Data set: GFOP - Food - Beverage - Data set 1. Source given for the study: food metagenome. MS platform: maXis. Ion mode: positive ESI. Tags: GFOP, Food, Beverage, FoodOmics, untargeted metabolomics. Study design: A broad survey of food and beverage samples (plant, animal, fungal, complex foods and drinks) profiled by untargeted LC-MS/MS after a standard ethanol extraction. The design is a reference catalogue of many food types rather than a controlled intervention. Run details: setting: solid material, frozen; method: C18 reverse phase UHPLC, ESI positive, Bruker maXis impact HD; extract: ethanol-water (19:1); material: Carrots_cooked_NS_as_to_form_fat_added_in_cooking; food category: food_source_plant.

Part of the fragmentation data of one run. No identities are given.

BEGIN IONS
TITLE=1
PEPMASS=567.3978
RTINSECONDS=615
567.3972 999
282.2748 126
310.3106 119
298.2744 112
254.2824 104
282.3169 71
280.2602 41
283.2783 37
312.3260 28
281.2659 27
300.2911 27
281.2995 24
283.3085 24
565.3344 23
133.0827 22
262.2517 22
END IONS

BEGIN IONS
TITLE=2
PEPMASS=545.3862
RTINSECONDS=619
545.3846 999
494.0032 37
END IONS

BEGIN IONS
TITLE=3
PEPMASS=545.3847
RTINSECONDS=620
545.3871 999
END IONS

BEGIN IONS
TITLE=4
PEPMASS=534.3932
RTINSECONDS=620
365.1701 999
282.2805 924
309.1036 698
253.0405 694
365.1031 654
426.8022 415
133.0833 337
307.1085 325
366.1703 325
END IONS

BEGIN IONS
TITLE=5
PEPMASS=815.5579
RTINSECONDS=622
815.5600 999
184.0728 470
575.5021 126
812.6168 56
576.5093 47
813.6260 47
185.0782 42
118.0852 35
597.4904 34
621.4221 29
737.5034 28
687.6407 27
505.3333 25
688.6353 24
573.4830 22
745.4520 21
443.2631 19
598.4932 17
813.5031 17
337.2827 16
563.3970 16
157.1218 15
447.2996 15
183.0388 14
175.1272 14
629.5391 13
END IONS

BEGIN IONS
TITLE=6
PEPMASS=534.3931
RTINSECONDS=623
365.1021 999
282.2791 578
333.1908 350
309.1074 305
365.1656 268
381.8046 265
389.2045 236
398.3692 236
299.3032 216
489.8011 216
END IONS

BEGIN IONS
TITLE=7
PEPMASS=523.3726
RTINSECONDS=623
523.3724 999
520.5769 112
270.3169 92
END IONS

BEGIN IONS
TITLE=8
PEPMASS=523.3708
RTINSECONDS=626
523.3734 999
520.5857 227
521.5889 124
381.3300 62
END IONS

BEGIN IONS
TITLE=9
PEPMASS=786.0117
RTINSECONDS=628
184.0726 999
786.0161 502
597.4861 218
575.5045 159
598.4894 140
601.5173 121
599.5032 94
185.0785 60
576.5099 52
602.5233 49
183.0425 42
600.5015 42
263.2358 35
337.2729 29
END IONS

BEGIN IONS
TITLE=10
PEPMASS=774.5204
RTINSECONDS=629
184.0729 999
601.5204 132
575.5038 114
630.5522 112
772.5822 82
602.5264 54
185.0771 50
771.4883 50
533.3350 44
87.0433 42
591.3704 42
195.0023 39
576.5036 37
631.5576 35
629.5505 35
335.2650 35
337.2751 34
772.4806 30
417.2518 29
603.5388 27
649.4153 27
183.0410 27
148.9955 25
117.0896 24
645.5931 23
774.5214 23
651.4505 23
707.4592 22
99.0831 21
615.4991 21
END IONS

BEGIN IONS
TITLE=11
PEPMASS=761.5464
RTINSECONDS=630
575.5037 999
576.5063 393
184.0731 218
577.5106 79
573.4852 69
239.2374 42
183.0428 40
313.2699 39
263.2352 34
337.2777 33
339.1609 31
574.4902 29
758.5688 21
END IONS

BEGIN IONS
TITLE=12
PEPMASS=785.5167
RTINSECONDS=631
184.0729 999
785.5120 472
597.4867 387
575.5020 185
601.5181 174
599.4996 154
598.4932 143
185.0756 66
576.5012 64
600.5070 61
263.2362 49
183.0400 43
602.5256 41
337.2719 41
135.1170 30
121.1026 26
81.0693 23
END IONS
